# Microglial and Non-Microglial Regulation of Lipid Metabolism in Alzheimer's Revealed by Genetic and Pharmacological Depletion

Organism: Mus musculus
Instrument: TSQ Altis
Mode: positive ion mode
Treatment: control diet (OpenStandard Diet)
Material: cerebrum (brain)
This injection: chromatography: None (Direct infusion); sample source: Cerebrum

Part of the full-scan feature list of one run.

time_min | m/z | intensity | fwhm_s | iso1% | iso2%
5.25 | 823.1 | 2.1e5 | 6 | - | -
5.25 | 971.6 | 2.0e5 | 15 | - | -
5.25 | 959.0 | 1.6e5 | 20 | - | -
5.25 | 662.2 | 1.5e5 | 261 | - | -
5.26 | 932.8 | 3.3e5 | 10 | - | -
5.26 | 931.7 | 2.9e5 | 28 | - | -
5.26 | 691.1 | 2.8e5 | 14 | - | -
5.26 | 946.3 | 1.8e5 | 6 | - | -
5.26 | 876.4 | 1.5e5 | 10 | - | -
5.28 | 981.7 | 3.5e5 | 9 | - | -
5.28 | 747.8 | 3.4e5 | 18 | - | -
5.28 | 980.7 | 2.9e5 | 8 | - | -
5.28 | 915.2 | 2.7e5 | 6 | - | -
5.28 | 998.4 | 2.4e5 | 13 | - | -
5.28 | 939.2 | 2.0e5 | 15 | - | -
5.29 | 686.6 | 2.4e5 | 22 | - | -
5.29 | 676.6 | 1.9e5 | 19 | - | -
5.29 | 637.0 | 1.5e5 | 22 | - | -
5.29 | 606.3 | 1.5e5 | 6 | - | -
5.30 | 722.1 | 2.3e5 | 7 | - | -
5.30 | 957.7 | 2.1e5 | 30 | - | -
5.30 | 995.7 | 2.0e5 | 20 | - | -
5.30 | 931.1 | 1.7e5 | 9 | - | -
5.30 | 976.7 | 1.6e5 | 13 | - | -
5.32 | 845.5 | 2.3e5 | 35 | - | -
5.32 | 859.3 | 2.0e5 | 14 | - | -
5.32 | 958.2 | 1.9e5 | 9 | - | -
5.32 | 874.3 | 1.8e5 | 12 | - | -
5.32 | 720.2 | 1.6e5 | 14 | - | -
5.32 | 962.4 | 1.6e5 | 21 | - | -
5.33 | 689.0 | 2.4e5 | 6 | - | -
5.33 | 965.8 | 2.1e5 | 22 | - | -
5.33 | 992.3 | 1.4e5 | 8 | - | -
5.34 | 729.3 | 3.5e5 | 6 | - | -
5.34 | 972.5 | 2.8e5 | 18 | - | -
5.34 | 637.5 | 2.0e5 | 30 | - | -
5.34 | 732.9 | 1.9e5 | 10 | - | -
5.34 | 958.7 | 1.9e5 | 6 | - | -
5.34 | 989.5 | 1.5e5 | 9 | - | -
5.34 | 984.1 | 1.5e5 | 6 | - | -
5.34 | 932.1 | 1.4e5 | 14 | - | -
5.36 | 929.7 | 4.8e5 | 4 | - | -
5.36 | 928.7 | 3.7e5 | 8 | - | -
5.36 | 948.1 | 2.2e5 | 9 | - | -
5.36 | 713.4 | 2.1e5 | 5 | - | -
5.37 | 823.4 | 4.8e5 | 4 | - | -
5.37 | 959.7 | 4.3e5 | 6 | - | -
5.37 | 674.1 | 4.0e5 | 21 | - | -
5.37 | 962.9 | 2.1e5 | 13 | - | -
5.37 | 611.1 | 1.8e5 | 10 | - | -
5.37 | 699.2 | 1.8e5 | 4 | - | -
5.37 | 969.4 | 1.8e5 | 14 | - | -
5.38 | 825.6 | 2.7e5 | 30 | - | -
5.38 | 994.6 | 2.5e5 | 28 | - | -
5.38 | 921.3 | 2.2e5 | 9 | - | -
5.38 | 641.1 | 2.0e5 | 11 | 60 | -
5.38 | 974.2 | 1.8e5 | 12 | - | -
5.38 | 639.0 | 1.8e5 | 5 | - | -
5.38 | 936.4 | 1.7e5 | 7 | - | -
5.40 | 880.7 | 7.2e5 | 3 | - | -
5.40 | 941.6 | 2.5e5 | 4 | - | -
5.40 | 652.6 | 1.7e5 | 10 | - | -
5.40 | 946.2 | 1.6e5 | 4 | - | -
5.40 | 826.3 | 1.4e5 | 4 | - | -
5.42 | 722.4 | 1.1e6 | 3 | - | -
5.42 | 721.2 | 5.1e5 | 5 | - | -
5.42 | 910.3 | 2.3e5 | 7 | - | -
5.42 | 711.8 | 1.9e5 | 10 | - | -
5.44 | 935.5 | 4.8e5 | 5 | - | -
5.44 | 937.8 | 2.9e5 | 26 | 86 | -
5.44 | 975.9 | 2.2e5 | 271 | - | -
5.44 | 967.5 | 1.9e5 | 22 | - | -
5.45 | 860.7 | 4.3e5 | 13 | - | -
5.45 | 642.8 | 2.3e5 | 9 | - | -
5.45 | 903.8 | 2.2e5 | 10 | - | -
5.45 | 929.3 | 1.8e5 | 13 | - | -
5.45 | 928.3 | 1.7e5 | 9 | - | -
5.45 | 957.2 | 1.4e5 | 5 | - | -
5.45 | 649.7 | 1.1e5 | 6 | - | -
5.46 | 955.8 | 5.2e5 | 2 | - | -
5.46 | 954.7 | 2.8e5 | 26 | - | -
5.46 | 846.7 | 2.4e5 | 30 | - | -
5.46 | 706.3 | 1.9e5 | 23 | - | -
5.48 | 902.0 | 1.8e5 | 6 | - | -
5.48 | 690.0 | 1.5e5 | 4 | - | -
5.48 | 656.7 | 1.5e5 | 11 | - | -
5.50 | 945.5 | 2.5e5 | 18 | - | -
5.50 | 955.5 | 2.2e5 | 6 | - | -
5.50 | 984.2 | 1.8e5 | 14 | - | -
5.52 | 684.5 | 3.0e5 | 7 | - | -
5.52 | 903.1 | 2.1e5 | 10 | - | -
5.53 | 961.8 | 2.1e5 | 37 | - | -
5.53 | 824.4 | 2.1e5 | 9 | - | -
5.54 | 710.6 | 6.0e5 | 12 | - | -
5.54 | 985.8 | 2.2e5 | 22 | - | -
5.54 | 622.9 | 2.0e5 | 8 | - | -
5.54 | 941.1 | 1.6e5 | 10 | - | -
5.54 | 610.2 | 1.5e5 | 27 | - | -
5.56 | 675.1 | 4.1e5 | 5 | - | -
5.56 | 993.5 | 3.2e5 | 6 | - | -
